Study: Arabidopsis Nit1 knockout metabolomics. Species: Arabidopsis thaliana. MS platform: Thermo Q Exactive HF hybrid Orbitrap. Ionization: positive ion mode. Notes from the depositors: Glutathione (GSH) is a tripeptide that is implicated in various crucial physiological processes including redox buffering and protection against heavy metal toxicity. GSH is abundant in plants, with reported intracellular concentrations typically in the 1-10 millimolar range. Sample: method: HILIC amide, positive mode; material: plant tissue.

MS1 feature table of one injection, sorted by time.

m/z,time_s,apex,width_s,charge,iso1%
316.1394,330,9.1e5,6,-,-
70.0653,331,3.0e6,1,-,-
229.1074,331,1.8e6,3,-,-
457.2070,331,1.2e6,5,1,28
395.1313,331,1.2e6,3,-,-
412.1609,331,1.1e6,2,-,-
252.0869,331,9.6e5,3,-,-
148.0792,331,4.6e6,3,-,-
647.2721,331,4.5e6,3,1,34
191.1433,331,4.0e6,4,1,16
310.1323,331,1.5e6,3,-,-
328.1605,331,1.0e6,4,-,-
116.1072,331,9.5e5,4,-,-
225.1349,331,9.3e5,2,-,-
352.1971,332,1.4e6,2,-,-
544.2759,332,2.0e6,3,1,23
159.0515,332,1.9e6,3,-,-
245.1500,332,1.3e6,5,-,-
301.1585,333,2.9e6,3,1,9
87.0750,333,2.4e6,3,-,-
74.0714,333,2.2e6,5,-,-
399.1404,333,8.4e5,4,-,-
333.1296,334,4.1e6,3,-,-
87.8488,334,3.3e6,2,-,-
127.1231,334,3.2e6,5,-,-
88.3037,334,3.0e6,3,-,-
534.4158,334,1.2e6,3,1,45
319.1141,334,1.1e6,4,-,-
84.0810,334,9.3e5,5,-,-
322.1688,334,4.0e6,3,1,8
87.0742,334,2.1e6,4,-,-
307.1228,334,1.1e6,6,-,-
424.2184,334,9.9e5,2,-,-
429.1739,334,9.4e5,2,-,-
88.3029,334,2.1e6,5,-,-
87.8495,334,2.0e6,3,-,-
235.1002,334,1.3e6,3,-,-
428.1557,335,6.5e6,5,1,25
283.2385,335,1.2e6,4,-,-
314.0358,335,8.9e5,5,-,-
178.0509,335,8.2e5,7,-,-
406.1714,335,1.2e6,3,-,-
100.0758,336,7.4e6,6,-,-
88.0918,336,2.0e6,4,-,-
320.1346,336,1.6e6,5,-,-
341.0873,336,8.5e5,5,-,-
313.0324,336,5.4e6,5,-,-
129.1024,336,2.7e6,26,-,-
396.0586,336,1.3e6,2,-,-
131.0948,336,1.3e6,5,-,-
147.0446,336,1.1e6,3,-,-
208.0690,336,9.7e5,5,-,-
614.2447,336,9.7e5,2,-,-
379.0432,337,7.5e6,3,1,19
374.0767,337,2.6e6,3,1,14
538.1329,337,1.9e6,3,1,32
212.0235,337,1.8e6,3,-,-
145.0497,337,1.6e6,4,-,-
412.0324,337,1.1e6,3,-,-
69.2900,337,1.0e6,4,-,-
338.1239,337,9.7e5,2,-,-
522.1590,337,8.8e5,3,-,-
85.0285,337,8.6e5,3,-,-
287.1105,337,4.7e6,3,1,11
303.0846,337,4.4e6,3,1,13
363.0693,337,2.3e6,3,1,13
229.1075,337,2.3e6,4,1,12
312.1293,337,2.2e6,5,1,16
368.1920,337,2.2e6,3,1,21
298.1151,337,1.7e6,3,1,16
491.1668,337,8.4e5,2,1,31
363.1088,337,8.3e5,3,-,-
156.1134,338,5.0e6,7,1,8
179.0739,338,2.4e6,3,-,-
118.0864,338,1.8e6,6,-,-
161.0633,338,1.7e6,3,1,7
386.1450,338,1.4e6,4,1,21
429.1739,338,1.0e6,3,-,-
345.1300,338,8.6e5,3,1,18
466.2935,339,3.6e6,4,1,22
219.1530,339,2.2e6,3,1,13
268.1040,339,1.6e6,3,-,-
430.1569,339,1.3e6,3,1,18
584.2332,339,1.2e6,3,1,25
611.2202,340,1.2e6,2,-,-
534.2344,340,8.5e5,3,-,-
187.1557,340,8.2e5,3,-,-
519.2087,340,8.1e5,2,-,-
95.0241,340,1.5e6,3,-,-
134.0326,340,9.2e5,3,-,-
113.0476,341,3.9e6,3,1,5
224.0912,341,3.3e6,3,-,-
118.0653,341,2.2e6,4,-,-
614.2453,341,1.3e6,3,1,35
568.2510,342,4.6e6,2,1,32
490.2289,342,2.0e6,4,1,26
452.1305,342,1.6e6,2,-,-
502.2653,342,8.7e5,2,-,-
191.1433,342,2.9e6,3,1,14
439.1969,342,2.1e6,4,1,27
516.1807,342,2.0e6,2,1,29
120.1021,342,1.7e6,8,-,-
208.0642,342,1.3e6,3,-,-
318.1553,342,1.3e6,3,-,-
436.2234,342,1.2e6,2,1,35
386.1451,342,8.7e5,2,-,-
250.1289,343,2.4e6,6,1,11
474.2341,343,2.4e6,3,1,22
237.1125,343,1.8e6,4,1,14
473.2025,343,1.6e6,4,1,22
163.0398,343,1.4e6,2,-,-
84.0446,343,1.1e6,11,-,-
225.1487,343,1.1e6,4,-,-
127.0867,343,8.2e5,4,-,-
309.0831,343,1.3e6,4,-,-
616.0865,344,5.9e6,3,1,21
114.0374,344,4.0e6,4,1,5
163.0402,344,3.4e6,3,1,9
82.0652,344,2.4e6,3,-,-
422.0614,344,2.4e6,3,1,17
422.1661,344,1.9e6,3,1,18
87.0265,344,1.4e6,4,-,-
81.0216,344,1.2e6,3,-,-
212.0592,344,1.1e6,3,-,-
85.5242,344,1.1e6,3,-,-
456.1147,344,9.9e5,3,-,-
74.0602,344,4.6e6,5,-,-
294.1009,344,2.3e6,3,1,14
147.0766,344,1.7e6,4,1,4
209.1540,344,1.7e6,5,-,-
130.0687,344,1.6e6,3,-,-
504.1574,344,1.3e6,3,1,21
178.0358,344,9.8e5,4,-,-
119.0163,345,2.6e6,4,-,-
272.1133,346,2.4e6,3,1,13
595.1663,346,8.6e5,4,1,38
95.0605,346,8.5e5,2,-,-
102.1279,346,2.2e6,2,-,-
155.1180,346,1.2e6,3,1,8
305.0872,347,4.3e6,5,1,15
143.0341,347,1.9e6,5,1,8
463.1241,347,1.0e6,3,1,23
388.1607,348,4.6e6,3,1,18
156.1134,348,4.2e6,3,-,-
575.5043,348,3.6e6,3,1,42
235.1192,348,1.7e6,3,1,13
852.5596,348,1.5e6,3,1,45
492.2084,348,1.1e6,3,1,24
835.5339,348,8.8e5,3,1,41
104.1072,348,3.8e6,2,-,-
573.4885,348,3.7e6,3,1,44
850.5449,348,1.9e6,3,1,42
170.1178,348,1.8e6,27,1,12
298.1501,348,1.5e6,5,1,14
116.1072,348,1.3e6,4,-,-
188.1283,348,1.0e6,27,-,-
343.0889,348,9.7e5,3,-,-
833.5185,348,8.7e5,3,1,52
631.2769,349,2.2e6,3,1,42
102.1279,349,2.0e6,4,-,-
112.0395,349,1.6e6,2,-,-
225.0760,349,5.9e6,3,1,12
305.1500,349,1.1e6,4,1,18
262.1190,349,1.0e6,2,1,19
205.1226,349,8.7e5,3,1,14
156.1133,349,4.8e6,3,-,-
490.2289,349,2.2e6,3,1,24
409.1111,349,1.5e6,3,1,19
425.0850,349,1.1e6,3,1,19
263.1792,349,1.1e6,3,1,15
312.1082,350,6.7e6,4,1,13
228.0981,350,5.5e6,4,1,9
152.0742,350,4.5e6,3,1,5
144.0657,350,3.9e6,3,1,6
338.1239,350,1.8e6,3,1,15
500.1767,350,1.5e6,3,-,-
84.0446,350,1.4e6,19,-,-
538.1328,350,1.3e6,3,1,28
220.1368,350,1.0e6,4,-,-
130.0653,350,9.8e5,3,-,-
522.1588,350,9.1e5,3,-,-
422.2027,350,8.6e5,4,1,23
144.9823,351,2.0e6,26,1,5
265.1186,351,1.5e6,4,1,15
381.2025,351,1.5e6,3,1,24
471.1986,352,1.0e6,7,1,27
116.0708,352,9.0e5,13,-,-
141.0006,352,1.7e6,37,1,7
104.1072,353,3.5e6,11,-,-
501.1874,353,2.5e6,3,1,27
134.0636,353,1.3e6,5,-,-
277.1286,353,1.1e6,6,1,14
471.1772,353,1.1e6,3,1,33
384.1658,353,9.8e5,6,1,15
358.1500,353,3.4e6,5,1,20
210.1353,353,8.9e5,2,-,-
172.0970,354,3.0e6,4,1,7
102.0915,354,1.2e6,5,-,-
314.0922,354,1.1e6,4,1,15
165.0946,354,6.0e6,3,1,9
